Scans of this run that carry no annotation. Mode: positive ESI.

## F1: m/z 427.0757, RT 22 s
peak_mz <- c(98.9754, 158.9966, 170.9966, 189.0071, 201.0070, 219.0180, 261.0284, 262.0315, 279.0389, 321.0495)
abundance <- c(9, 14, 29, 8, 9, 14, 100, 8, 80, 31)

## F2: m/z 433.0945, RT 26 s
peak_mz <- c(85.0287, 90.0553, 145.0492, 149.0236, 177.0136, 267.0452, 277.0007, 285.0428, 365.1057, 366.1093)
abundance <- c(5, 6, 7, 6, 10, 9, 11, 7, 100, 15)

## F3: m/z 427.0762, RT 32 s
peak_mz <- c(158.9964, 170.9965, 185.0127, 201.0072, 219.0177, 237.0281, 261.0284, 262.0313, 279.0389, 321.0495)
abundance <- c(9, 25, 7, 8, 9, 8, 100, 10, 66, 17)

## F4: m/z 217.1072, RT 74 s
peak_mz <- c(80.9481, 83.0493, 101.0598, 111.0441, 129.0547, 155.0704, 173.0809, 175.0865, 199.0965, 217.1074)
abundance <- c(16, 14, 19, 76, 20, 100, 87, 15, 20, 61)

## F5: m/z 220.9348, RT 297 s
peak_mz <- c(58.0656, 87.0442, 90.9767, 91.0543, 112.0869, 119.0490, 135.0442, 163.0388, 178.1227, 180.9008)
abundance <- c(13, 2, 100, 4, 2, 11, 3, 2, 13, 2)

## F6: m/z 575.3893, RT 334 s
peak_mz <- c(80.9479, 90.9767, 226.9525, 229.9126, 293.0041, 317.7690, 371.1622, 496.4412, 507.4019, 508.4048)
abundance <- c(5, 66, 4, 4, 4, 4, 10, 4, 100, 34)

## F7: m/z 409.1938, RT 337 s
peak_mz <- c(80.9480, 89.0598, 90.9767, 149.0234, 191.1544, 235.1441, 263.1386, 341.2067, 342.2104, 359.0033)
abundance <- c(10, 3, 12, 9, 16, 6, 4, 100, 18, 3)

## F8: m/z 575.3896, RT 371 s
peak_mz <- c(57.0703, 59.0494, 74.9495, 76.9903, 82.0224, 83.0856, 90.9767, 340.9455, 507.4021, 508.4061)
abundance <- c(5, 4, 4, 5, 4, 5, 100, 6, 99, 37)

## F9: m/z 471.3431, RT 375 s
peak_mz <- c(149.0961, 176.1070, 178.1227, 179.1261, 204.1018, 222.1125, 250.1076, 251.1110, 268.1180, 324.1805)
abundance <- c(12, 16, 38, 6, 7, 15, 100, 16, 31, 17)

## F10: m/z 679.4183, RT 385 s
peak_mz <- c(57.0705, 86.0966, 184.0735, 185.0770, 219.1747, 323.1851, 427.9449, 442.2490, 472.2294, 679.4185)
abundance <- c(5, 14, 100, 17, 14, 5, 5, 5, 5, 17)

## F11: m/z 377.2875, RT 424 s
peak_mz <- c(57.0704, 69.0703, 71.0859, 81.0702, 95.0856, 109.1011, 135.1171, 151.0965, 191.0894, 377.2877)
abundance <- c(16, 12, 10, 16, 12, 18, 9, 11, 8, 100)

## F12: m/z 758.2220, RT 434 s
peak_mz <- c(73.0472, 91.0574, 149.0451, 167.0555, 184.0735, 225.0429, 239.0953, 281.0513, 299.0620, 359.0291)
abundance <- c(35, 47, 36, 35, 100, 14, 15, 15, 58, 16)

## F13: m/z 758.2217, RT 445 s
peak_mz <- c(73.0471, 91.0574, 149.0450, 167.0555, 221.0847, 225.0431, 239.0951, 299.0618, 300.0621, 359.0287)
abundance <- c(52, 61, 39, 55, 25, 27, 30, 100, 22, 28)

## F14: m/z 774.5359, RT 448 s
peak_mz <- c(229.0860, 257.0811, 258.0839, 275.0916, 303.0864, 303.1589, 321.0972, 331.1545, 359.1496, 433.2217)
abundance <- c(53, 100, 20, 26, 29, 18, 24, 28, 20, 17)

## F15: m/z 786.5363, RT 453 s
peak_mz <- c(213.0911, 241.0860, 269.0810, 270.0843, 287.0915, 315.0865, 333.0970, 343.1542, 379.1025, 445.2224)
abundance <- c(21, 62, 100, 16, 26, 28, 29, 26, 17, 19)

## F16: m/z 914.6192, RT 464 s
peak_mz <- c(295.0967, 313.1068, 323.0919, 341.1027, 359.1123, 387.1076, 405.1187, 433.1125, 443.1707, 451.1235)
abundance <- c(48, 37, 34, 57, 33, 100, 36, 36, 52, 44)

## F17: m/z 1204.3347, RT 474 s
peak_mz <- c(73.0471, 91.0575, 149.0450, 167.0556, 221.0845, 225.0437, 239.0948, 299.0623, 300.0624, 359.0289)
abundance <- c(51, 100, 43, 57, 36, 32, 42, 40, 22, 23)

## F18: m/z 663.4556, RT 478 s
peak_mz <- c(57.0704, 327.0782, 383.1408, 384.1440, 439.2037, 440.2067, 495.2661, 496.2700, 551.3283, 607.3904)
abundance <- c(59, 32, 47, 8, 77, 20, 100, 32, 36, 9)

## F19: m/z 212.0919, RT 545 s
peak_mz <- c(81.0700, 83.0217, 88.0757, 95.0492, 95.0857, 134.0602, 149.0710, 185.0708, 194.0811, 212.0915)
abundance <- c(65, 61, 62, 69, 100, 95, 80, 60, 73, 63)

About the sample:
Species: Homo sapiens
Mass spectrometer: Q Exactive
Sample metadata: material: human milk
Repository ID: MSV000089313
